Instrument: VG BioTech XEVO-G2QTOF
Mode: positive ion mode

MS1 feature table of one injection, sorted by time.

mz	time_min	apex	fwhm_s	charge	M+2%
523.848	11.49	1.7e2	6	-	-
279.094	11.49	1.3e2	5	-	-
399.191	11.49	1.2e2	7	-	-
942.622	11.50	2.2e2	7	1	-
371.316	11.50	1.7e2	7	-	-
191.959	11.50	1.5e2	14	-	-
275.127	11.50	1.2e2	21	-	-
409.272	11.51	2.7e2	6	-	-
100.076	11.51	2.7e2	9	-	-
501.833	11.51	2.2e2	5	-	-
512.790	11.51	1.9e2	4	-	-
633.114	11.51	1.5e2	5	-	-
365.177	11.51	1.4e2	6	-	-
417.194	11.51	1.0e2	12	-	-
335.192	11.55	3.0e2	3	-	-
111.022	11.55	2.3e2	8	-	-
490.795	11.55	2.0e2	6	2	-
942.585	11.55	1.1e2	6	-	-
744.581	11.56	3.0e2	6	-	-
413.177	11.56	1.4e2	17	-	-
701.574	11.56	1.0e2	4	-	-
854.585	11.57	3.6e2	6	-	-
700.550	11.57	2.9e2	7	-	-
631.117	11.57	2.5e2	3	-	-
534.316	11.57	2.4e2	9	2	-
590.424	11.57	1.9e2	4	-	-
353.204	11.57	1.5e2	11	-	-
279.090	11.57	1.3e2	4	-	-
591.402	11.57	1.2e2	5	-	-
254.151	11.57	3.2e2	7	-	-
832.628	11.57	1.3e2	6	-	-
202.184	11.57	1.1e2	6	-	-
656.539	11.58	3.6e2	4	-	-
524.454	11.58	3.2e2	5	-	-
568.481	11.58	3.0e2	5	-	-
351.189	11.58	3.0e2	19	-	-
853.586	11.58	2.1e2	8	-	-
855.546	11.58	1.9e2	3	-	-
480.421	11.58	1.8e2	4	-	-
785.444	11.58	1.6e2	5	-	-
613.510	11.58	1.1e2	6	-	-
899.589	11.58	1.1e2	11	-	-
236.963	11.59	3.4e2	16	-	-
897.574	11.59	3.3e2	5	-	-
490.288	11.59	3.2e2	10	-	-
612.499	11.59	3.1e2	5	-	-
381.174	11.59	1.6e2	4	-	-
200.126	11.59	1.4e2	7	-	-
458.310	11.59	1.3e2	3	-	-
277.986	11.59	1.0e2	4	-	-
656.529	11.60	3.1e2	6	-	-
354.411	11.60	2.7e2	7	-	-
568.473	11.60	2.7e2	6	-	-
365.173	11.60	2.4e2	6	-	-
811.550	11.60	2.3e2	2	-	-
468.280	11.60	1.7e2	4	-	-
347.182	11.60	1.6e2	9	-	-
436.404	11.60	1.4e2	4	-	-
363.154	11.61	2.2e2	4	-	-
102.092	11.61	1.5e2	10	-	-
679.449	11.61	1.2e2	5	-	-
534.325	11.62	1.8e2	3	-	-
552.492	11.62	1.8e2	3	-	-
569.485	11.62	1.3e2	5	-	-
102.075	11.63	2.3e2	5	-	-
139.915	11.63	1.7e2	16	-	-
158.114	11.63	1.3e2	5	-	-
236.968	11.63	1.6e2	2	-	-
635.426	11.63	1.6e2	5	-	-
225.170	11.63	1.4e2	6	-	-
854.565	11.64	3.0e2	6	1	-
700.565	11.64	2.0e2	8	-	-
607.295	11.64	1.6e2	10	-	-
425.151	11.64	1.1e2	2	-	-
347.190	11.64	1.1e2	5	-	-
254.157	11.65	3.4e2	5	-	-
525.239	11.65	2.3e2	4	-	-
765.490	11.65	1.8e2	5	-	-
811.533	11.65	1.3e2	4	-	-
171.153	11.66	3.2e2	11	-	-
60.046	11.66	1.2e2	6	-	-
335.207	11.69	1.9e2	8	-	-
941.610	11.69	1.2e2	4	-	-
809.558	11.70	3.1e2	4	-	-
399.192	11.70	2.5e2	5	-	-
415.177	11.70	1.6e2	8	-	-
363.160	11.70	2.4e2	5	-	-
381.173	11.70	2.1e2	7	-	-
191.961	11.70	1.9e2	12	-	-
458.268	11.70	1.6e2	9	-	-
391.283	11.70	1.2e2	4	-	-
240.161	11.71	3.5e2	6	-	-
231.098	11.71	2.8e2	7	-	-
132.136	11.71	1.5e2	9	-	-
240.158	11.72	3.4e2	6	-	-
525.225	11.72	3.1e2	5	-	-
136.019	11.72	2.0e2	2	-	-
526.231	11.72	2.0e2	3	-	-
337.202	11.72	1.1e2	8	-	-
146.979	11.73	3.1e2	11	-	-
233.073	11.73	1.7e2	3	-	-
222.849	11.73	1.7e2	7	-	-
383.188	11.73	1.2e2	8	-	-
637.396	11.73	2.3e2	4	-	-
441.262	11.73	1.8e2	3	-	-
409.171	11.73	1.8e2	2	-	-
379.155	11.73	1.7e2	4	-	-
721.476	11.73	1.6e2	5	-	-
766.532	11.73	1.2e2	5	-	-
179.064	11.73	1.1e2	3	-	-
112.085	11.73	1.1e2	3	-	-
367.193	11.74	2.8e2	7	-	-
170.095	11.74	2.0e2	11	-	-
353.214	11.74	2.0e2	12	-	-
136.022	11.74	1.9e2	9	-	-
422.292	11.74	1.2e2	9	-	-
88.075	11.74	1.2e2	27	-	-
501.351	11.75	2.0e2	4	-	-
347.182	11.75	1.4e2	11	-	-
187.123	11.75	1.4e2	4	-	-
565.158	11.76	2.0e2	5	-	-
284.329	11.76	1.3e2	5	-	-
121.064	11.76	1.1e2	6	-	-
353.208	11.77	2.6e2	8	-	-
369.198	11.77	1.5e2	8	-	-
336.198	11.77	1.4e2	2	-	-
207.158	11.77	1.3e2	8	-	-
231.099	11.78	2.6e2	8	-	-
171.143	11.78	2.5e2	5	-	-
381.167	11.78	2.3e2	7	-	-
415.195	11.78	1.1e2	7	-	-
728.189	11.78	1.1e2	7	-	-
279.100	11.78	1.8e2	4	-	-
637.408	11.79	3.2e2	7	1	-
254.154	11.79	2.7e2	6	-	-
240.153	11.79	2.0e2	5	-	-
206.886	11.79	1.1e2	7	-	-
158.118	11.80	1.6e2	8	-	-
377.131	11.80	1.3e2	4	-	-
130.155	11.83	2.5e2	12	-	-
100.075	11.83	2.2e2	10	-	-
391.278	11.83	1.2e2	4	-	-
347.171	11.83	1.1e2	5	-	-
236.959	11.84	2.0e2	7	-	-
142.097	11.84	1.4e2	5	-	-
150.920	11.84	1.3e2	8	-	-
385.195	11.84	1.2e2	5	-	-
129.064	11.85	1.4e2	7	-	-
199.180	11.85	1.2e2	6	-	-
367.186	11.86	3.3e2	12	-	-
240.161	11.86	2.9e2	2	-	-
383.182	11.87	2.2e2	7	-	-
236.140	11.87	2.2e2	5	-	-
337.218	11.87	1.1e2	2	-	-
122.924	11.88	2.3e2	15	-	-
266.150	11.89	3.4e2	3	-	-
146.980	11.90	3.3e2	11	-	-
321.315	11.90	2.4e2	3	-	-
465.336	11.90	1.2e2	5	-	-
233.076	11.91	2.0e2	5	-	-
422.305	11.91	1.3e2	10	-	-
102.091	11.91	1.2e2	7	-	-
200.124	11.92	1.5e2	8	-	-
352.193	11.92	1.2e2	4	-	-
970.652	11.92	1.1e2	8	-	-
548.833	11.93	2.1e2	4	-	-
526.818	11.93	2.0e2	9	2	-
379.149	11.93	1.2e2	6	-	-
236.149	11.93	1.0e2	6	-	-
881.613	11.94	3.5e2	5	-	-
365.157	11.94	2.0e2	7	-	-
182.187	11.94	1.4e2	8	-	-
106.904	11.94	1.4e2	8	-	-
570.345	11.94	1.2e2	8	-	-
537.868	11.94	1.1e2	10	-	-
171.151	11.97	3.1e2	4	-	-
794.544	11.97	3.0e2	9	-	-
969.638	11.97	2.4e2	7	-	-
367.192	11.97	2.4e2	6	-	-
170.097	11.98	2.0e2	7	-	-
969.670	11.98	1.8e2	6	-	-
525.230	11.98	1.7e2	7	-	-
337.215	11.98	1.5e2	8	-	-
838.554	11.98	1.3e2	6	-	-
236.963	11.98	3.6e2	10	-	-
254.153	11.98	3.2e2	10	-	-
363.154	11.98	3.1e2	6	-	-
504.807	11.98	1.9e2	6	-	-
321.143	11.98	1.5e2	7	-	-
59.059	11.98	1.2e2	3	-	-
482.289	11.98	1.1e2	6	-	-
148.936	11.98	1.1e2	6	-	-
526.314	11.99	2.7e2	7	-	-
202.177	11.99	2.0e2	9	-	-
882.613	11.99	1.6e2	7	1	-
515.857	11.99	1.2e2	4	-	-
240.162	12.00	2.8e2	3	-	-
236.143	12.00	2.7e2	5	-	-
136.022	12.00	1.5e2	10	-	-
184.984	12.00	1.5e2	11	-	-
